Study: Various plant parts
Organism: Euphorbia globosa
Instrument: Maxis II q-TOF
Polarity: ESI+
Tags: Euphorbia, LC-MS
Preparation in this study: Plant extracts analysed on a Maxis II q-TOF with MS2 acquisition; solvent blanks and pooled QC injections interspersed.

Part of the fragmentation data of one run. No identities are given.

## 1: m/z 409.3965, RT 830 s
95.0845 37
109.1001 56
123.1155 32
135.1167 16
137.1324 72
149.1320 44
163.1481 42
191.1796 54
203.1793 23
205.1951 35
217.1938 18
219.2112 100
220.2146 19
259.2435 15

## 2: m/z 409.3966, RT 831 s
95.0849 61
109.1003 70
123.1165 41
135.1166 23
137.1319 82
149.1316 50
163.1472 48
177.1637 20
191.1795 82
203.1805 25
205.1954 38
217.1954 19
219.2115 100
220.2162 19

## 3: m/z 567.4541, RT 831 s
202.1216 8
220.1339 4
230.1205 2
248.1284 70
249.1307 11
266.1387 100
267.1421 15
378.2632 39
379.2682 10
508.5444 2

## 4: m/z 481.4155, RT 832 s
113.1325 5
176.1086 4
194.1182 9
212.1290 3
222.1131 100
223.1167 10
240.1231 56
241.1240 7
334.2382 22
335.2419 5
352.2477 13
353.2474 3
464.3689 16
465.3820 6

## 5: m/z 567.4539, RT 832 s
202.1229 6
220.1329 3
221.1147 2
248.1284 98
249.1303 18
266.1386 100
267.1418 12
378.2637 44
379.2671 11
490.3823 2
508.5398 3
550.4008 3

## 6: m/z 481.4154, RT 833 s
113.1323 6
176.1088 3
194.1168 7
212.1333 2
222.1122 100
223.1163 16
240.1225 63
241.1265 9
334.2356 17
335.2371 3
352.2467 16
353.2512 5
464.3719 14
465.3764 5

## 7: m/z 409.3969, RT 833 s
95.0841 46
109.1005 57
123.1163 36
135.1165 15
137.1319 68
149.1322 45
163.1476 42
177.1639 14
191.1793 64
203.1802 19
205.1952 30
219.2110 100
220.2139 19
259.2416 18

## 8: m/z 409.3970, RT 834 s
95.0846 44
109.1003 51
123.1170 33
135.1157 17
137.1322 60
149.1329 44
163.1474 41
191.1791 53
203.1779 17
205.1950 36
217.1944 14
219.2098 100
220.2136 17
231.2110 18

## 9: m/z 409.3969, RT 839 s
95.0849 47
109.1001 51
123.1167 28
135.1161 16
137.1319 66
149.1326 46
163.1485 45
191.1790 70
203.1793 21
205.1958 43
217.1951 16
219.2108 100
220.2159 16
259.2427 17

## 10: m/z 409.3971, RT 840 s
95.0846 48
109.1004 51
121.1012 16
123.1168 27
135.1161 20
137.1322 63
149.1326 54
163.1479 52
191.1790 69
203.1791 27
205.1949 49
219.2108 100
220.2144 19
271.2414 16

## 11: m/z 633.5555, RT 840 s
95.0853 7
109.1036 5
137.1329 25
167.1061 13
191.1816 13
193.1919 6
203.1797 6
217.1976 10
219.2117 13
259.2399 5
335.1936 7
353.2138 8
409.3824 100
410.3846 27

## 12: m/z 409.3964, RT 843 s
95.0848 46
109.1002 50
121.1002 15
123.1157 33
137.1316 47
149.1322 34
163.1481 35
191.1794 64
203.1788 18
205.1958 27
219.2108 100
220.2126 22
259.2411 15
271.2412 15

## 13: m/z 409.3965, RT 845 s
95.0850 41
109.1005 48
123.1163 28
135.1169 19
137.1325 69
149.1322 44
163.1483 44
191.1790 63
203.1796 19
205.1961 37
217.1962 18
219.2113 100
220.2153 19
259.2429 15

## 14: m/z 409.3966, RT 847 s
95.0849 43
109.1000 46
123.1164 31
135.1169 24
137.1321 51
149.1322 52
163.1479 35
191.1796 61
203.1795 18
205.1950 32
217.1952 17
219.2122 100
220.2125 15
259.2421 19

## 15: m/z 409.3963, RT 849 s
95.0857 52
109.1010 50
123.1171 31
135.1165 21
137.1318 60
149.1326 50
163.1483 40
191.1802 61
203.1808 22
205.1955 40
217.1965 17
219.2100 100
220.2152 16
259.2419 15

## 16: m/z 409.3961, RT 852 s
95.0844 48
109.1009 60
121.1013 18
123.1163 33
137.1323 73
149.1329 46
163.1482 40
191.1794 75
203.1797 16
205.1940 37
217.1963 15
219.2109 100
231.2117 15
259.2437 18

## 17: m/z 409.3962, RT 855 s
95.0854 48
109.1005 70
123.1164 39
135.1160 22
137.1326 74
149.1322 53
163.1483 53
191.1794 66
203.1791 34
205.1949 46
217.1965 19
219.2113 100
220.2142 21
259.2413 24

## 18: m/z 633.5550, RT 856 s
109.1009 7
123.1162 5
137.1323 22
149.1293 8
163.1487 9
167.1074 17
179.1760 5
191.1787 14
219.2107 10
257.2272 5
259.2458 14
409.3819 100
409.4412 5
410.3843 21

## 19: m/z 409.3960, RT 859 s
95.0848 51
109.0996 50
123.1161 31
135.1157 18
137.1320 92
149.1322 37
163.1482 45
191.1787 59
203.1799 24
205.1946 40
217.1953 20
219.2109 100
257.2272 17
259.2413 30

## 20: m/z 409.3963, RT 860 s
95.0848 56
109.1005 58
121.1004 17
123.1167 37
135.1177 20
137.1320 66
149.1319 53
163.1479 39
179.1788 17
191.1796 60
203.1775 27
205.1951 35
219.2116 100
271.2426 15

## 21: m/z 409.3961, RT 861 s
95.0845 49
109.1001 64
121.1004 22
123.1162 31
135.1157 22
137.1320 72
149.1318 52
163.1478 46
191.1798 64
203.1809 24
205.1960 47
217.1951 22
219.2111 100
259.2421 21

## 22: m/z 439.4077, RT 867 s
95.0848 39
109.1008 44
123.1170 62
147.1161 45
149.1322 92
161.1330 50
163.1473 61
175.1479 39
201.1627 37
203.1795 36
205.1948 39
219.2113 54
231.2113 45
421.3817 100

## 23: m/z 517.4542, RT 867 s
123.1156 17
149.1313 19
161.1322 23
163.1498 18
189.1641 14
207.1742 24
217.1947 15
231.2107 21
381.3503 30
421.3831 51
422.3866 19
439.3937 100
440.3941 29
479.3845 17

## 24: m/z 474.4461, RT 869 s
95.0850 10
123.1163 11
149.1324 11
163.1479 13
193.1958 10
205.1956 8
219.2113 15
231.2111 9
245.2262 8
297.2574 10
421.3823 63
422.3851 21
439.3927 100
440.3957 39

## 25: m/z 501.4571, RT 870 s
125.0969 54
191.1818 76
203.1815 40
204.1881 34
229.1958 32
243.2098 42
407.3683 73
408.3709 69
409.3825 39
423.3587 66
425.3811 59
441.2923 100
441.3712 32
467.3843 59

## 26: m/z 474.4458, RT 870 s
95.0844 11
123.1166 13
149.1316 12
161.1316 9
163.1467 13
193.1935 11
205.1947 9
219.1753 11
219.2107 18
297.2564 11
421.3823 67
422.3863 27
439.3925 100
440.3971 37

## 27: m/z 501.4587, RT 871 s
107.0861 54
119.0839 56
125.0947 66
133.1127 31
191.1778 64
205.1966 77
245.2295 42
407.3681 68
408.3724 55
423.3643 33
425.3759 100
441.3000 98
441.3741 31
467.3885 66

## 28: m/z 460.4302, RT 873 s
95.0842 13
109.0998 16
121.1004 17
133.1006 14
137.1330 14
149.1305 13
177.1643 27
191.1797 84
215.1809 15
407.3671 17
425.3773 100
426.3799 34
443.3878 80
444.3889 23

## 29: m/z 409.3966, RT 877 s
81.0686 21
95.0854 41
109.1006 67
123.1162 47
135.1159 22
137.1325 100
149.1317 53
163.1479 35
177.1644 26
191.1813 78
203.1795 40
205.1963 55
217.1955 30
219.2102 92

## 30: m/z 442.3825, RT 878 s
81.0698 2
109.1009 3
137.1322 6
149.1319 4
163.1474 2
165.0912 100
166.0946 13
179.1093 3
205.1229 18
205.1952 4
233.1526 3
301.2145 3
425.3422 12
426.3417 4

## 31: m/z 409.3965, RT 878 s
95.0848 72
109.0999 73
121.0993 22
123.1153 65
137.1316 100
149.1311 50
163.1497 50
177.1614 22
191.1803 73
203.1822 37
205.1945 53
217.1954 32
219.2110 99
259.2441 23

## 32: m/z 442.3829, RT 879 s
81.0688 2
137.1313 4
149.1322 3
163.1490 3
165.0917 100
166.0939 12
179.1071 3
191.1803 3
205.1223 14
205.1950 4
233.1535 4
301.2160 3
425.3402 11
426.3438 4

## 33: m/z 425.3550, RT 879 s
81.0697 5
109.1003 5
135.1170 3
137.1307 3
142.1219 4
163.1482 5
164.0834 3
165.0909 100
166.0956 13
179.1068 4
191.1789 6
203.1077 4
205.1225 13
205.1943 5

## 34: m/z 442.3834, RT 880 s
81.0694 3
109.1005 2
137.1325 5
149.1320 3
165.0921 100
166.0947 11
179.1066 3
191.1801 3
205.1231 14
205.1951 4
233.1540 4
301.2162 2
425.3417 11
426.3441 4

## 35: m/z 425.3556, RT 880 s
109.0999 3
123.1165 2
135.1171 2
137.1319 3
149.1332 5
163.1484 9
165.0917 100
166.0944 13
179.1066 4
191.1801 4
205.1225 15
205.1951 3
206.1256 2
247.2415 3

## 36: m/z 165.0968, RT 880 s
95.0848 5
109.1007 20
109.1226 4
119.0834 19
122.0730 21
124.0891 10
137.0960 100
138.1001 17

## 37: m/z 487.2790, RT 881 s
137.1327 7
149.1317 7
165.0912 100
166.0953 12
191.1801 6
205.1229 17
205.1947 5
208.1013 12
209.0981 40
210.1017 6
323.1814 10
425.3424 18
426.3441 8
469.3494 10

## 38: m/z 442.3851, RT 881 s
81.0693 2
137.1326 5
149.1328 3
165.0935 100
166.0953 11
179.1073 3
191.1802 3
205.1237 14
205.1962 3
206.1266 2
233.1542 4
301.2167 2
425.3429 13
426.3451 4

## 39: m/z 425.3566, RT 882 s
109.1010 2
137.1329 2
149.1326 4
163.1487 9
165.0921 100
166.0947 12
179.1069 4
191.1799 4
205.1230 14
205.1954 4
247.2421 3

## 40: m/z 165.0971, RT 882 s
81.0701 4
95.0848 5
109.1001 24
119.0853 18
122.0726 10
124.0857 5
137.0961 100
138.0990 7

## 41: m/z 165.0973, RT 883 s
81.0697 5
109.1004 24
119.0850 14
122.0735 17
124.0880 6
137.0958 100
138.0981 4

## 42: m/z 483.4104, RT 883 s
109.1009 5
149.1323 4
165.0911 100
166.0973 4
191.1834 5
205.1233 18
205.1906 5
208.1028 10
209.0994 24
423.3606 7
424.3330 69
425.3358 46
426.3406 7
469.3507 6

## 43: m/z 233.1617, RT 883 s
137.0950 3
165.0914 100
166.0960 11
187.8852 5
205.1238 16
210.9012 9

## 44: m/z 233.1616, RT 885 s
88.0774 2
92.8876 2
137.0991 5
163.1536 2
165.0908 100
166.0914 5
174.1077 2
187.8827 18
205.1241 9
210.8983 28
210.9319 2
220.0741 2

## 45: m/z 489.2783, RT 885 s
209.0957 3
323.1765 5
325.1748 2
475.3985 10
487.2628 100
487.3739 2

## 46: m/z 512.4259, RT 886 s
88.0747 100
89.0590 4
89.0782 11
95.0149 2
157.1040 3
167.9879 2
325.2405 8
424.3362 5
463.8173 2
483.7678 2
493.4552 3
495.3528 3
510.4140 3
510.5551 14

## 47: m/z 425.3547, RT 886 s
81.0691 7
109.1014 10
123.1157 6
137.1325 9
149.1313 5
163.1475 7
164.0822 5
165.0910 100
166.0949 14
179.1068 5
191.1793 7
205.1228 23
366.3724 17
423.3258 6

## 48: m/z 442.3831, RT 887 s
109.0994 2
123.1148 2
137.1329 4
149.1325 3
165.0914 100
166.0943 13
179.1075 4
191.1806 2
205.1213 14
205.1952 3
233.1538 4
301.2153 3
425.3422 11
426.3450 3

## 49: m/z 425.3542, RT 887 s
81.0683 11
95.0847 9
109.1010 13
135.1167 8
137.1321 9
149.1314 11
163.1476 9
165.0910 100
166.0944 16
177.1640 12
191.1807 8
205.1217 13
366.3735 32
409.3841 9

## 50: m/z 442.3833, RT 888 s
81.0691 4
109.0995 3
123.1164 3
137.1316 8
149.1326 4
163.1499 3
165.0911 100
166.0944 12
191.1793 5
205.1227 15
205.1940 5
233.1535 4
425.3408 11
426.3441 4

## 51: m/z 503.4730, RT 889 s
88.0757 24
109.1006 11
125.0963 13
192.1818 18
217.1959 12
423.3540 10
424.3654 100
425.3697 27
441.2937 37
441.3698 14
442.2976 15
463.3575 18
489.4166 59
489.4570 11

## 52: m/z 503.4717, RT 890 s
125.0924 11
167.0318 15
193.1622 9
201.1691 10
203.1856 12
299.1961 9
368.3518 21
424.3639 73
425.3687 22
441.2989 36
441.3817 28
442.3074 19
442.3848 10
489.4167 100

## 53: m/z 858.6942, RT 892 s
261.2220 3
660.5903 15
661.5969 7
678.6034 100
679.6081 46
680.6049 10
696.6089 2
840.6555 10
841.6512 5

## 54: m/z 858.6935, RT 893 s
660.5905 17
661.5960 7
662.6023 2
678.6029 100
679.6067 46
680.6088 11
840.6532 11
841.6593 6

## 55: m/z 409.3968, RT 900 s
95.0844 57
109.0998 49
123.1151 41
137.1325 100
149.1320 46
163.1479 38
189.1633 40
191.1784 71
203.1811 50
205.1960 75
217.1941 35
219.2117 96
229.1942 36
231.2114 35

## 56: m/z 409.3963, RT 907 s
95.0845 49
109.1004 76
123.1162 41
135.1160 33
137.1315 89
149.1321 56
163.1481 47
189.1655 50
191.1803 100
203.1797 55
205.1950 94
217.1945 46
219.2108 97
229.1937 31

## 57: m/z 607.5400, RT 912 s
95.0836 6
137.1347 7
177.1654 6
179.1776 6
189.1662 8
191.1798 10
203.1811 11
205.1958 13
217.1959 12
219.2095 6
229.1929 20
409.3831 100
410.3850 16
605.4003 15

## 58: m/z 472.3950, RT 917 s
109.1013 3
135.1176 5
165.0919 25
166.0937 3
175.0752 5
189.0918 4
203.1778 3
205.1224 6
217.1238 12
219.1374 4
231.1404 5
423.3257 100
424.3281 35
425.3305 5

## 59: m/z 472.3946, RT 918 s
135.1158 2
165.0911 24
166.0946 2
175.0748 5
189.0903 3
191.1070 2
205.1221 8
217.1227 10
219.1392 4
231.1382 3
299.2001 2
423.3272 100
424.3292 32
425.3285 5

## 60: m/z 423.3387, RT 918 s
109.1014 20
135.1200 19
151.0732 15
165.0912 100
166.0971 14
175.0816 13
189.0894 22
191.1817 11
205.1266 26
217.1245 35
218.1217 24
219.1388 14
231.1406 21
287.1974 11

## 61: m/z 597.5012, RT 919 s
163.1141 4
190.1239 4
192.1382 10
225.0760 16
236.1277 4
262.1068 14
264.1237 100
265.1266 17
280.1190 5
282.1334 34
283.1376 5
336.1819 8
338.1957 43
339.1996 8

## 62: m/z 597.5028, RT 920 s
190.1232 5
192.1395 10
225.0767 7
236.1315 3
262.1080 13
264.1240 100
265.1272 20
280.1202 3
282.1328 36
283.1362 5
336.1808 6
338.1967 43
339.1990 8
394.2607 4

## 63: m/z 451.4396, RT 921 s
107.0854 13
109.0963 13
111.1134 13
149.0278 12
167.1694 14
168.0986 14
173.1157 14
275.1716 14
322.8983 14
393.3741 100
394.3778 24
413.2688 15
435.3673 33
449.3577 25

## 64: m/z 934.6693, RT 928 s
259.1707 25
415.1750 17
471.2395 27
527.2994 54
528.3012 16
581.2393 20
583.3624 14
637.3013 38
693.3626 69
694.3654 24
731.4153 16
749.4262 100
750.4276 42
805.4880 25

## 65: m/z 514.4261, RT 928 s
109.0641 5
137.0607 3
181.0498 66
182.0529 6
199.0605 37
200.0652 5
255.1235 100
256.1279 16
311.1832 4
367.2475 13
368.2499 3
497.3818 9
498.3866 3

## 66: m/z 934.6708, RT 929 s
415.1766 17
471.2394 24
527.3013 52
528.3043 17
581.2377 17
637.3018 38
638.3043 14
693.3638 62
694.3668 28
731.4153 17
749.4271 100
750.4301 46
805.4875 29
806.4906 15

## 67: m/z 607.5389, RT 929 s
109.1010 5
137.1323 10
149.1328 4
179.1790 4
189.1627 7
191.1801 10
203.1810 10
205.1940 11
217.1979 4
219.2125 5
229.1945 23
257.2292 3
409.3826 100
410.3862 18

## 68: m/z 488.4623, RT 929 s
109.1009 17
123.1163 15
137.1324 20
149.1342 15
191.1798 23
219.2107 22
259.2438 13
297.2570 15
409.3822 73
410.3857 40
435.3980 60
436.4021 22
453.4090 100
454.4123 36

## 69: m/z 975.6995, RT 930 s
205.1260 64
219.1750 98
259.1668 100
261.1955 35
402.3806 47
415.1693 33
493.3900 32
527.3414 34
662.3303 34
718.3597 67
749.4167 33
775.4178 56
814.6666 92

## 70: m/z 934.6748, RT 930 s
415.1766 11
471.2384 16
527.3018 36
528.3044 11
581.2389 12
637.3017 29
638.3053 11
693.3651 54
694.3676 20
731.4162 14
749.4280 100
750.4300 38
805.4891 25
806.4905 12

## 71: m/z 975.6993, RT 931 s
183.9320 23
205.1266 53
343.3171 18
475.2814 21
570.3069 26
637.3101 23
663.3124 41
718.3638 23
719.3525 18
775.4045 36
775.4232 30
814.6605 100
815.6521 44
816.6649 30

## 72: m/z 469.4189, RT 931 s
95.0847 15
109.1005 25
123.1165 12
135.1165 9
149.1326 15
163.1484 19
191.1801 100
192.1831 16
203.1797 12
205.1957 37
219.2115 74
220.2142 13
409.3822 36
410.3874 13

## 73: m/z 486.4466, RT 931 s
95.0846 7
109.1008 8
137.1323 14
149.1324 8
191.1796 27
203.1794 7
205.1949 8
219.2112 20
259.2430 10
409.3825 100
410.3861 35
435.3982 13
453.4103 21
469.4045 14

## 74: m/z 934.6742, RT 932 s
415.1756 12
471.2379 19
527.3009 40
528.3032 12
581.2378 14
637.3012 31
638.3028 11
693.3641 53
694.3670 22
731.4155 15
749.4268 100
750.4293 39
805.4883 28
806.4913 15

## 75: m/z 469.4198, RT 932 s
95.0850 15
109.1009 25
123.1166 11
149.1324 15
163.1479 17
191.1800 100
192.1832 14
203.1797 9
205.1956 36
217.1954 8
219.2111 72
220.2142 12
409.3828 41
410.3856 14

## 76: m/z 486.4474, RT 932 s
95.0856 7
109.1005 6
137.1330 15
149.1323 6
163.1479 6
191.1798 23
205.1953 9
219.2114 21
259.2428 10
409.3830 100
410.3861 36
411.3892 6
453.4079 9
469.4041 14

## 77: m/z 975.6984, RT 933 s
111.1164 6
163.1445 6
191.1829 6
205.1220 12
279.2356 6
402.3766 9
409.3823 16
410.3884 8
796.6667 15
798.6495 7
798.6613 9
814.6653 100
815.6708 45
816.6692 13

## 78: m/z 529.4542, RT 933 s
95.0838 8
109.1010 11
121.0601 12
137.1313 18
149.1315 6
163.1483 8
191.1806 22
203.1774 9
219.2110 22
259.2408 7
409.3831 100
410.3874 48
469.4042 14
470.4081 8

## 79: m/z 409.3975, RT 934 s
95.0851 56
109.1007 70
123.1164 42
137.1323 100
149.1323 55
163.1480 38
189.1643 40
191.1792 82
203.1802 52
205.1954 83
217.1956 40
219.2107 79
229.1961 39
231.2107 34

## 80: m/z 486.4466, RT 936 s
95.0840 5
137.1318 9
163.1492 5
191.1789 15
217.1976 5
219.2109 16
259.2410 8
409.3827 100
410.3853 36
411.3918 5
435.3933 5
453.4077 11
469.4056 9
470.4079 7

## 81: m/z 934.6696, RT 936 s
259.1710 34
415.1758 13
471.2385 29
527.2999 50
581.2406 17
583.3592 16
637.2991 42
639.4212 14
693.3613 56
694.3661 24
749.4265 100
750.4299 47
805.4865 29
806.4838 20

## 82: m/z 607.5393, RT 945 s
109.1002 6
137.1328 7
189.1635 8
191.1814 9
203.1808 11
205.1951 12
217.1973 11
219.2100 6
229.1947 22
276.1244 11
294.1331 5
350.1989 6
409.3832 100
410.3866 19

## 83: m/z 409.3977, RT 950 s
95.0850 56
109.1006 67
123.1166 45
137.1324 100
149.1326 54
163.1480 46
189.1643 44
191.1799 78
203.1798 58
205.1955 87
217.1959 39
219.2111 87
229.1951 39
231.2104 34

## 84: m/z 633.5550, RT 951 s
83.0214 11
88.0756 59
137.1306 13
151.1471 7
163.1478 7
167.1050 7
191.1780 13
203.1847 8
205.1983 6
219.2130 11
259.2421 11
409.3840 100
410.3942 18
571.4452 7

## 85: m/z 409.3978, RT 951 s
95.0850 60
109.1008 64
123.1166 44
137.1325 100
149.1325 60
163.1482 45
189.1642 48
191.1803 82
203.1800 57
205.1957 90
217.1954 41
219.2110 95
229.1954 45
231.2114 36

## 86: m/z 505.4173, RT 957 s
143.0896 6
189.0903 13
245.1153 7
301.2233 8
329.2494 9
357.2384 7
471.4034 9
475.4146 10
487.3794 16
488.3734 7
489.4166 100
490.4146 34
491.4070 9
503.3886 6

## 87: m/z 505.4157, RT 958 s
227.1036 6
245.1152 7
263.1386 5
301.2281 7
329.2473 10
375.2505 7
471.4076 11
473.4196 5
487.3730 22
488.3910 11
489.4147 100
490.4207 38
491.4092 14
503.3738 5

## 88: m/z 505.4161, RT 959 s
217.1213 8
301.2212 6
302.2179 7
329.2466 17
330.2442 5
331.2500 6
375.2525 8
426.3845 8
471.4096 5
487.3724 6
489.4148 100
490.4175 30
491.4055 7
491.4436 6

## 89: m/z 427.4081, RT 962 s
109.1001 46
123.1150 31
135.1168 35
149.1323 73
163.1474 59
179.1443 33
189.1631 31
191.1797 100
203.1794 29
205.1951 37
207.1745 31
217.1961 37
219.2128 73
409.3818 82

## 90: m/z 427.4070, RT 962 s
109.0998 41
135.1161 31
149.1325 62
163.1478 49
179.1437 41
189.1642 26
191.1796 100
203.1796 28
205.1954 45
207.1743 29
217.1955 31
219.2106 72
409.3840 95
410.3854 26

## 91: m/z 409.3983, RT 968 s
95.0849 54
109.1008 65
123.1166 42
137.1326 91
149.1324 55
163.1482 45
189.1639 35
191.1800 83
203.1800 47
205.1955 81
217.1951 37
219.2113 100
229.1954 33
231.2108 33
